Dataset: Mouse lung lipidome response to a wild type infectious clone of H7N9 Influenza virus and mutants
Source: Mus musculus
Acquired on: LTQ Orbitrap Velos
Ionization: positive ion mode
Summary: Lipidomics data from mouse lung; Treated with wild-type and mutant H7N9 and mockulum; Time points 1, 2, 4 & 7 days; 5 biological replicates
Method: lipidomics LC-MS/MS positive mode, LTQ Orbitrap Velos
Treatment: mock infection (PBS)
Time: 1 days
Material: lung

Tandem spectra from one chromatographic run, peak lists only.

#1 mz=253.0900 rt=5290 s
97.1236:2, 109.1472:2, 111.1527:2, 113.0996:2, 123.1008:5, 135.0863:2,
137.0498:2, 141.1027:2, 151.0784:1, 153.0927:1, 169.0536:8, 175.0453:2,
177.0746:2, 179.0902:5, 181.1049:3, 183.1794:2, 189.2267:2, 193.0526:16,
195.0246:16, 197.1277:3, 207.0975:9, 210.2042:4, 210.9965:100, 211.9560:2,
217.1490:12, 225.0690:2, 235.1400:51, 236.1645:4

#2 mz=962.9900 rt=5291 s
311.3120:30, 530.4470:9, 565.9904:16, 593.3758:9, 605.4946:8, 641.0507:14,
661.5959:9, 717.7128:8, 739.1096:8, 759.8688:7, 769.0673:9, 802.7434:7,
805.1862:15, 827.3152:8, 832.6074:10, 835.1449:7, 875.7335:9, 889.4493:9,
893.6635:7, 902.7349:22, 903.5690:14, 904.9894:41, 905.7026:8, 918.8424:14,
927.9354:27, 943.7218:8, 944.7930:34, 945.9525:100

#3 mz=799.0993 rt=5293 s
184.0875:12, 253.0527:10, 393.2327:8, 429.1241:17, 551.4906:8, 553.4338:9,
563.3854:8, 583.4436:7, 605.4038:13, 657.5939:11, 668.7040:11, 674.7261:7,
700.8364:7, 711.7135:10, 714.6326:7, 725.6135:12, 737.8604:19, 738.7954:18,
739.6809:75, 740.6899:37, 741.5830:16, 753.9161:9, 754.8158:7, 755.7131:24,
763.1755:10, 780.8417:73, 781.8346:100, 782.8833:7

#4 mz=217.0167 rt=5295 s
64.9636:2, 107.0874:2, 115.0909:7, 119.1106:3, 121.0566:3, 122.1070:2,
129.0726:8, 135.0894:9, 143.1570:5, 147.1565:3, 155.0862:20, 157.1323:80,
158.0332:10, 159.1738:3, 161.0760:2, 171.2147:2, 173.1350:83, 174.1142:5,
175.0439:24, 175.9505:84, 176.9029:2, 182.0612:4, 185.1114:5, 189.1388:2,
194.0107:3, 198.1537:10, 199.1130:100, 200.1490:12

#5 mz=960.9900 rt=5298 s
391.1019:6, 523.5624:9, 559.4523:7, 589.6953:5, 661.5488:10, 673.3973:6,
677.4945:8, 704.7306:6, 714.6686:6, 721.4526:6, 756.1049:6, 756.8779:14,
767.2052:8, 789.8971:6, 790.7043:5, 815.6688:8, 886.8993:14, 900.7975:8,
902.4696:12, 903.1503:19, 912.9503:6, 925.0210:14, 925.9215:61, 931.5309:9,
943.0372:42, 943.8519:100, 944.6573:9, 950.0574:6

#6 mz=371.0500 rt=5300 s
106.0858:3, 116.9676:14, 118.9829:2, 159.0141:2, 161.0300:1, 184.8547:1,
192.8964:2, 195.0350:100, 237.0821:1, 252.9528:1, 255.1190:2, 268.9485:9,
289.0536:1, 295.0009:1, 310.9954:11, 329.0059:11, 353.0422:4, 371.0525:6

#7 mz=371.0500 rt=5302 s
100.1386:6, 111.0365:8, 129.0373:33, 147.0583:30, 195.0182:18, 197.1316:4,
203.1387:5, 223.1652:4, 239.1920:6, 241.1522:30, 253.1802:4, 255.1946:11,
259.1819:100, 268.2462:12, 269.1553:8, 289.0104:4, 294.9981:13, 309.1919:7,
310.8152:10, 313.1489:5, 325.3506:5, 327.2216:4, 329.0149:79, 335.3320:4,
352.4065:15, 353.2139:49, 354.2224:12, 355.1158:59

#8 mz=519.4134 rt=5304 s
151.1810:6, 181.1207:8, 195.1086:6, 255.1481:10, 313.2362:12, 327.2298:11,
365.4459:6, 371.2881:10, 387.2467:11, 403.3692:6, 405.2946:6, 431.3978:13,
434.5035:7, 437.2984:5, 445.4029:16, 457.4861:9, 459.3092:42, 460.1780:9,
461.4149:28, 462.4140:5, 474.4492:6, 477.3204:5, 483.4975:10, 487.4298:6,
501.4731:100, 502.4306:18, 503.3539:11, 510.5508:6

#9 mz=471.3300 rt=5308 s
193.1931:12, 235.1613:13, 237.1898:28, 265.1431:19, 267.1598:21, 270.2961:26,
271.1961:39, 281.3078:26, 283.1794:21, 297.1955:19, 309.1323:17, 311.1729:20,
323.1615:25, 325.2301:24, 329.2154:16, 330.1631:31, 331.2011:25, 339.2219:33,
341.1634:37, 359.2751:13, 383.2871:48, 393.2286:12, 397.2200:38, 411.2910:51,
413.2932:44, 435.3736:15, 453.3832:100, 454.3272:43

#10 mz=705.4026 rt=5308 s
96.8730:6, 111.1066:5, 123.0415:19, 181.0828:18, 184.0721:47, 185.0768:8,
189.1811:6, 192.8436:6, 195.0978:11, 197.0771:14, 207.7968:6, 239.1194:8,
255.1186:8, 255.1491:6, 259.0635:100, 269.7064:5, 327.0764:19, 403.7683:6,
408.0812:6, 453.2207:13, 469.3277:22, 512.9059:8, 606.5381:6, 653.7048:6,
691.1603:8

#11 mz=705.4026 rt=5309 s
184.0959:5, 259.0195:50, 259.9100:3, 403.4684:1, 463.3454:2, 469.3735:100,
470.2167:3, 477.4243:2, 515.3831:1, 517.4470:2, 531.6125:2, 557.5156:1,
559.4514:1, 573.5496:3, 575.5242:2, 579.5483:8, 589.5875:2, 591.7463:1,
617.6440:3, 631.5892:2, 644.8520:2, 645.6504:8, 647.6455:5, 659.6222:2,
669.4852:2, 673.6157:2, 686.8734:3, 687.6252:11

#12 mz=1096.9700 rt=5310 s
334.3667:3, 425.3959:3, 587.7164:2, 674.8851:3, 708.7726:3, 788.8267:2,
805.7046:3, 836.6610:3, 902.2502:3, 903.0956:52, 904.9464:3, 908.9480:6,
947.0415:4, 951.8322:3, 966.9337:4, 984.0526:3, 1008.9181:7, 1011.5051:6,
1012.5802:4, 1022.8125:6, 1037.1262:11, 1039.8213:4, 1047.5237:5, 1051.3413:3,
1064.1985:3, 1079.0262:100, 1079.8076:12, 1080.7792:3

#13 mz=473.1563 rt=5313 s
100.1118:4, 103.0751:19, 116.9676:16, 123.0413:9, 137.0567:4, 167.1527:4,
181.0830:6, 193.0824:4, 195.0350:100, 207.0986:3, 209.0775:8, 211.0934:5,
237.0820:35, 253.1401:4, 255.1197:11, 267.1180:12, 281.1374:7, 286.9137:3,
296.9404:21, 313.1643:3, 325.1614:8, 329.1549:3, 341.1584:7, 361.1542:12,
383.1969:3, 399.1976:6, 404.8628:3, 417.2168:17

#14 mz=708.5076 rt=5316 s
100.1120:2, 184.0724:6, 364.8672:4, 374.8511:6, 382.8769:2, 384.8770:1,
430.7929:7, 439.2023:16, 446.8050:4, 448.8041:31, 450.9756:5, 452.9722:5,
474.7818:2, 495.2638:100, 500.0300:1, 512.8988:1, 513.8975:3, 514.8866:26,
516.9012:6, 532.8980:6, 540.8845:8, 542.8799:6, 550.9099:2, 551.3260:48,
558.9471:6, 607.3871:10, 621.8111:2, 622.8055:15

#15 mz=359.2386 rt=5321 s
123.0337:20, 137.0068:6, 154.9775:8, 185.0569:6, 196.9274:7, 211.0805:11,
213.0840:8, 227.0496:6, 229.1187:6, 253.0280:8, 255.1109:15, 267.2882:7,
269.2056:5, 271.1166:21, 285.1364:22, 295.0955:7, 299.0688:25, 300.3042:7,
301.1375:19, 303.1199:6, 313.1573:13, 314.2455:16, 315.1962:11, 317.1820:9,
323.2176:6, 341.2210:100, 342.1546:39, 343.0403:6

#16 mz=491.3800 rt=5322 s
197.0901:5, 211.0546:5, 255.2426:9, 263.2803:5, 329.2099:5, 333.1760:5,
335.2027:5, 347.2407:7, 373.2021:5, 375.3830:5, 392.4295:6, 403.3935:23,
417.2901:8, 431.3084:50, 432.4058:8, 433.2548:17, 434.5273:7, 435.2008:21,
445.4213:10, 446.4413:9, 447.4470:6, 449.4891:9, 450.1805:15, 455.4336:10,
472.8703:8, 473.5060:100, 474.5219:11, 482.7762:16

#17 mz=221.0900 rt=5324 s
90.9520:2, 102.9520:3, 104.9676:9, 116.9676:6, 118.9832:78, 132.9987:5,
136.9937:2, 160.9259:2, 161.0298:49, 161.0948:1, 179.0403:18, 179.1045:1,
221.0866:100

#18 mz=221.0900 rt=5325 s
109.1476:5, 111.0788:4, 114.9588:1, 117.0204:3, 119.0923:2, 123.1292:2,
125.0570:2, 129.1581:1, 130.9532:2, 133.0886:12, 137.0689:7, 147.1026:5,
149.1048:4, 150.1317:1, 160.9993:38, 163.0324:23, 164.0638:2, 165.1190:19,
175.0921:5, 177.0847:21, 178.1625:3, 179.1206:13, 180.0218:4, 193.1591:8,
203.1090:100, 204.1516:4

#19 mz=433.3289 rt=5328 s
98.9839:100, 109.1012:2, 121.1011:1, 121.1572:1, 123.0411:1, 123.1162:1,
149.0226:43, 208.9521:13, 210.9493:16, 212.9458:1, 238.9983:6, 282.2873:1,
305.1793:1, 320.9184:2, 322.9160:1

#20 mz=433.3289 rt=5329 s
127.1006:58, 141.0812:68, 148.9718:18, 208.9666:4, 211.0705:7, 239.1468:4,
269.0767:3, 271.0846:2, 273.2845:2, 275.0831:96, 275.8098:2, 289.1041:100,
293.1544:29, 307.1901:25, 319.0563:9, 320.9157:48, 321.9106:4, 322.9118:35,
345.1540:5, 351.0906:2, 373.2850:7, 374.7854:2, 375.4014:4, 387.3322:3,
389.2352:2, 414.3540:4, 415.3344:22, 416.2858:7

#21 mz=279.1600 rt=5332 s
121.1361:2, 123.0846:5, 135.0472:2, 137.0727:2, 148.9947:23, 153.0788:2,
155.0964:2, 163.1041:3, 165.1654:4, 167.0965:7, 177.0970:3, 181.1149:2,
191.1236:2, 203.1549:2, 204.9872:100, 205.8426:2, 209.1837:2, 219.1600:9,
221.1397:12, 222.2538:2, 223.1897:4, 233.2344:5, 235.1401:3, 237.1749:6,
243.1707:5, 251.1289:3, 261.1509:58, 262.0801:4

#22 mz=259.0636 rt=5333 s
83.0852:4, 108.9780:3, 111.1146:7, 147.0866:5, 151.0939:7, 153.0257:3,
156.9341:25, 171.1427:9, 173.0855:3, 175.1952:21, 181.0103:3, 189.0673:14,
198.2103:5, 199.1053:36, 200.1669:3, 201.2016:10, 203.1449:14, 213.2025:16,
214.1128:7, 217.0359:100, 217.9935:4, 223.1602:10, 227.0297:8, 231.0953:11,
231.8065:3, 240.3043:12, 241.1576:61, 242.1995:29

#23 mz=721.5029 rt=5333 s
100.1115:8, 108.0856:7, 123.0412:13, 156.9338:6, 181.0840:11, 184.0726:100,
185.0763:9, 189.8580:6, 195.0299:8, 195.0984:7, 197.0756:6, 211.0943:9,
241.8002:6, 296.9383:6, 485.8386:7, 714.9849:8

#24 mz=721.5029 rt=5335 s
184.0170:20, 185.1425:9, 423.3305:9, 435.4622:10, 459.3912:14, 463.4397:11,
465.3701:10, 489.4665:12, 517.4031:21, 531.4529:15, 533.4462:18, 535.4498:9,
537.5557:9, 573.5089:11, 575.4666:14, 591.5057:20, 597.5929:13, 621.5040:9,
623.6406:20, 633.4812:22, 647.4419:20, 661.4706:99, 663.5090:18, 677.5879:13,
685.3547:10, 702.9020:17, 703.6630:100, 704.6704:26

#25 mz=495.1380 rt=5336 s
217.0170:2, 259.0636:100, 327.0763:2, 383.1388:9, 439.2012:18

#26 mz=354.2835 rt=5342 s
103.0752:100, 163.1653:1, 175.0524:73, 335.2152:1, 336.4120:8, 337.2393:33

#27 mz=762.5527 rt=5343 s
100.1117:100, 124.9989:2, 184.0723:73, 185.0760:4, 186.0770:1, 495.2628:7,
551.3257:15, 607.3878:11, 663.4484:3

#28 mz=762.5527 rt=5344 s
183.9983:17, 283.0872:1, 507.1114:1, 568.3354:1, 577.5797:3, 607.4421:9,
621.7372:1, 663.4917:100, 664.4163:3, 677.3253:2, 688.6381:1, 702.6927:3,
703.7317:2, 704.5055:2, 717.7043:1, 718.5330:1, 743.8011:2, 744.6918:8,
745.7509:3

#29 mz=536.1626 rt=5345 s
95.0850:1, 100.1116:4, 123.0409:1, 123.1167:2, 147.0648:3, 149.0441:68,
167.0544:15, 221.0831:13, 223.0621:8, 225.0415:8, 239.0936:6, 255.1187:1,
261.9036:2, 281.0497:73, 283.0286:2, 299.0603:100, 302.9081:2, 320.9185:3,
326.9644:7, 341.0164:9, 344.9743:35, 355.0665:2, 358.8430:3, 359.0270:13,
392.8498:2, 415.0342:17, 417.8550:10, 476.8692:3

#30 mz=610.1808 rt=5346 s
100.1116:2, 147.0644:1, 149.0441:16, 167.0547:4, 221.0831:29, 225.0412:2,
239.0936:15, 255.2308:2, 266.9980:4, 268.9763:1, 281.0497:15, 283.2616:11,
285.0082:30, 299.0604:19, 311.2928:2, 326.9636:1, 339.0352:1, 344.9748:6,
355.0680:100, 373.0773:1, 400.9823:12, 415.0342:11, 418.9934:7, 489.0503:1

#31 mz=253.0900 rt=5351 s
95.0854:2, 100.1117:5, 108.9261:45, 109.1007:3, 116.9676:5, 121.1004:2,
123.0408:2, 123.0798:2, 123.1165:2, 126.9366:11, 132.9624:15, 149.1316:2,
150.9549:2, 150.9729:5, 168.9832:100, 177.1266:2, 179.0671:6, 193.0017:2,
193.0195:2, 195.0348:6, 195.0997:3, 207.2080:2, 211.0298:25, 211.1523:2,
217.1576:3, 235.1297:2, 235.1668:4, 235.2032:3

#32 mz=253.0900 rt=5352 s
97.1359:1, 109.1363:1, 123.1034:3, 135.0488:1, 139.1116:2, 151.1499:3,
153.1380:2, 165.1838:3, 169.0085:7, 177.1795:3, 179.1037:5, 183.1569:1,
189.2396:2, 193.1111:17, 195.0140:19, 197.1698:4, 207.2113:5, 211.0108:100,
217.1918:9, 225.2632:3, 235.2041:55, 236.1091:3

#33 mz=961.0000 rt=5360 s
505.4677:5, 613.8169:5, 648.5173:6, 661.6932:10, 702.7521:5, 730.6769:6,
756.6791:9, 767.1227:6, 786.7780:5, 802.7316:6, 817.8132:4, 828.7761:10,
844.9475:5, 859.6177:5, 860.6663:5, 874.7909:8, 875.8936:12, 876.5873:5,
899.0005:10, 899.8657:6, 900.9567:30, 901.9501:5, 903.0559:19, 915.6259:5,
925.8899:26, 928.7635:10, 942.8633:60, 943.8333:100

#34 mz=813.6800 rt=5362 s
184.0088:100, 184.7775:5, 367.1735:3, 395.2908:3, 528.3739:4, 606.6862:5,
627.7637:4, 628.6219:40, 631.3453:3, 655.7071:3, 673.7156:4, 674.7047:3,
683.6415:4, 695.5493:3, 699.6715:3, 725.7585:5, 726.5437:6, 728.4706:6,
739.6660:5, 751.8384:5, 753.6630:16, 754.7175:14, 755.6489:11, 756.6707:6,
771.6359:3, 777.8040:5, 795.7234:57, 796.7516:9

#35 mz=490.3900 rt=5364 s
255.1479:7, 278.2384:7, 302.1880:7, 318.1408:8, 360.2879:12, 373.2835:9,
391.1264:57, 392.4351:7, 394.7039:8, 402.3378:9, 405.2485:9, 415.3641:7,
420.4334:7, 427.3148:13, 430.3941:34, 431.2213:8, 432.3273:22, 433.4328:12,
444.3541:7, 445.4278:57, 446.4045:10, 450.1094:13, 454.1717:7, 455.1130:20,
472.3822:100, 473.3857:64, 474.3859:7, 481.4623:16

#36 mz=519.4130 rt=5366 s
195.1385:7, 253.2052:9, 255.0949:8, 267.1217:6, 283.2703:6, 313.2255:9,
327.2260:9, 335.3117:6, 371.3500:9, 387.2548:7, 389.3883:7, 403.2891:8,
419.3971:6, 429.4337:5, 431.4752:6, 445.3124:14, 457.5552:10, 459.4502:31,
460.3492:6, 461.2568:20, 473.4156:7, 474.4605:8, 483.3978:8, 500.6541:10,
501.5033:100, 502.4726:22, 503.3195:6, 510.2542:6

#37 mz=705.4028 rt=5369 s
90.0696:2, 123.0415:5, 137.0572:3, 157.0280:2, 181.0824:5, 184.0724:26,
195.0988:6, 197.0752:3, 217.7596:2, 255.1175:5, 259.0638:100, 297.3403:3,
377.1337:3, 398.7556:3, 449.2834:3, 453.2150:6, 469.3275:21, 482.1581:2,
563.0104:2, 579.3560:6, 652.1468:3, 676.4074:2, 680.1402:3

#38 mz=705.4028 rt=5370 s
184.1138:6, 196.9794:2, 259.0268:56, 259.9366:1, 311.1468:1, 313.2264:1,
411.3013:1, 469.3691:100, 470.0841:3, 501.4064:2, 515.5786:1, 531.4378:2,
533.5375:1, 543.3261:2, 559.4916:2, 564.5809:1, 573.6156:2, 575.4246:2,
579.5306:9, 589.2847:2, 617.5164:3, 631.5108:3, 643.7341:1, 645.6730:8,
647.5685:3, 686.8259:4, 687.6165:8, 688.5082:2

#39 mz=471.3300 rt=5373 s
193.1829:22, 209.0660:42, 223.1537:22, 235.1234:18, 241.0684:16, 253.1402:21,
255.1522:14, 265.2723:20, 267.2606:25, 271.3163:59, 281.1556:24, 283.1494:21,
297.1382:15, 323.2940:19, 325.2040:20, 330.2620:33, 331.2256:33, 339.2226:35,
341.2759:30, 359.2652:20, 383.2146:26, 397.1991:21, 411.2697:52, 413.3034:30,
435.3286:17, 439.3761:18, 453.3410:100, 454.3546:31

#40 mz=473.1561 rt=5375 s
100.1114:2, 103.0750:11, 116.9676:16, 123.0409:5, 137.0568:2, 167.1538:4,
181.0817:3, 193.0818:2, 195.0349:100, 195.0973:3, 197.0769:3, 209.0777:3,
236.9351:2, 237.0819:34, 253.1400:3, 255.1195:7, 267.1184:7, 281.1362:5,
296.9411:13, 322.7950:2, 325.1617:3, 341.1565:5, 361.1547:5, 385.1836:3,
386.8565:3, 399.1974:2, 417.2148:11, 441.2011:2

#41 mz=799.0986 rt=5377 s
184.0500:12, 353.2851:9, 429.1180:8, 501.5533:7, 521.4186:7, 525.5319:14,
539.4084:8, 543.5956:8, 595.5637:7, 605.3363:9, 657.7429:10, 683.5608:9,
710.5251:14, 711.6722:12, 713.8148:11, 714.6779:8, 725.6432:8, 738.9872:20,
739.7118:65, 740.6080:49, 741.6738:26, 755.5173:14, 756.5997:10, 763.8472:13,
764.8698:8, 780.7092:67, 781.7992:100, 783.0520:13

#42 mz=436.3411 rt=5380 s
100.0569:30, 113.0594:2, 123.0979:2, 178.1426:1, 291.2447:1, 322.8688:2,
324.0717:2, 324.9005:5, 326.0134:2, 337.3365:2, 347.3437:1, 348.3094:1,
351.1928:3, 362.0465:1, 375.4207:2, 376.4058:4, 377.2816:3, 378.2409:3,
379.1920:2, 391.2298:100, 392.2393:2, 393.3328:2, 394.3268:2, 400.3107:2,
401.2798:3, 417.3693:4, 418.3047:23, 419.3100:8

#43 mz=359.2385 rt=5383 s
100.0866:7, 122.9986:16, 139.1214:8, 155.0177:13, 179.1017:8, 197.1136:7,
203.1799:8, 211.1044:15, 229.1026:11, 237.0615:15, 247.1346:12, 253.0858:7,
255.1269:7, 271.1116:32, 285.1823:20, 287.1534:8, 299.0447:23, 300.0164:10,
301.1840:26, 303.2874:9, 313.2401:18, 314.1357:16, 316.8727:21, 323.2457:9,
340.6501:7, 341.2564:100, 342.2670:49, 349.8118:9

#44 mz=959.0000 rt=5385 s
319.2984:9, 544.4395:10, 598.6368:10, 605.4532:8, 626.7590:10, 632.6674:8,
644.3742:9, 722.7006:8, 740.5143:6, 764.7323:8, 770.6107:8, 784.8649:8,
826.7310:13, 827.7870:7, 857.9131:6, 873.7047:6, 881.8367:9, 896.6252:15,
897.8929:10, 898.7405:51, 899.8661:16, 900.9845:49, 922.8800:13, 924.5955:8,
940.8691:100, 941.9103:24, 942.9917:7, 950.1088:6

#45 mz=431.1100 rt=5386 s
123.0142:2, 208.8202:14, 210.8331:6, 223.1461:2, 225.1319:2, 237.0265:55,
255.0959:3, 259.0609:2, 305.2177:2, 307.1883:2, 311.1846:4, 318.8779:46,
319.9642:3, 320.9008:100, 321.7823:5, 341.1066:2, 342.0626:3, 342.9669:16,
349.1222:2, 357.1431:2, 368.1686:2, 371.1427:5, 373.1578:4, 385.1541:2,
395.3824:4, 412.4543:6, 413.2745:20, 414.3329:4

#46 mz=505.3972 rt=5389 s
137.1205:6, 153.1032:5, 193.1108:6, 235.1393:8, 261.2477:5, 279.3331:9,
319.2119:10, 375.2327:5, 379.3324:8, 399.3294:5, 405.2589:9, 417.2967:17,
423.0477:5, 429.1023:6, 431.3710:12, 435.4167:5, 442.4825:9, 443.4516:15,
445.3163:46, 447.1514:30, 459.3571:11, 461.3802:15, 463.4303:4, 469.5075:11,
471.4996:6, 487.3763:100, 488.2512:20, 497.2084:8

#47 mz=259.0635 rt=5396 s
99.0362:3, 129.1327:5, 133.0929:4, 135.1539:7, 147.1729:12, 149.0813:4,
153.0155:3, 157.0417:21, 165.1378:2, 171.1017:3, 175.2150:9, 177.2069:10,
181.2198:4, 185.0969:17, 191.2118:10, 193.0161:4, 199.1174:37, 201.1627:15,
214.1513:2, 215.1512:16, 216.1747:3, 217.1180:100, 217.8586:6, 223.1769:6,
226.9576:4, 231.2375:21, 241.2556:83, 242.1494:46

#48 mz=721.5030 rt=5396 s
98.0215:5, 123.0410:14, 165.1491:6, 175.8503:5, 181.0824:8, 184.0723:100,
185.0762:12, 205.0331:6, 218.1936:6, 226.9376:6, 239.1208:8, 250.7224:6,
253.1392:9, 260.7186:6, 311.1834:10, 426.9359:6, 559.0245:8, 596.0967:7,
654.8508:6

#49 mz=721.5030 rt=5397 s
183.9770:19, 419.2648:10, 459.3747:11, 485.2955:11, 489.3721:9, 531.3869:10,
533.5234:11, 537.5389:9, 547.5186:9, 559.4850:13, 573.5348:9, 578.4955:15,
589.4977:17, 591.5135:11, 617.4351:9, 623.4924:26, 633.5546:14, 647.3801:12,
658.6964:11, 661.4399:57, 663.5099:36, 664.5018:10, 665.4012:12, 676.8890:15,
685.7478:18, 689.5116:11, 703.5916:100, 704.6110:14

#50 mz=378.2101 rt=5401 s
90.9041:50, 97.0649:62, 97.1012:85, 99.0434:100, 101.8878:57, 123.0799:78,
195.1492:47, 204.1334:50, 232.0324:45, 233.1791:47, 348.0225:48, 353.1216:50,
360.2035:50, 360.2534:80, 360.2859:65

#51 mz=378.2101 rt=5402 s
97.0775:12, 99.1059:11, 100.1248:11, 109.0832:7, 113.0912:11, 115.0258:14,
123.1182:8, 131.0269:7, 155.0960:7, 193.1219:8, 195.2321:6, 248.2017:7,
264.1617:8, 289.2555:11, 290.2225:8, 293.1650:10, 295.9792:8, 304.2172:9,
317.3150:7, 318.2039:23, 319.1103:22, 320.2378:10, 334.2329:7, 336.3268:7,
343.2261:13, 359.4232:25, 360.2338:100, 361.1702:60
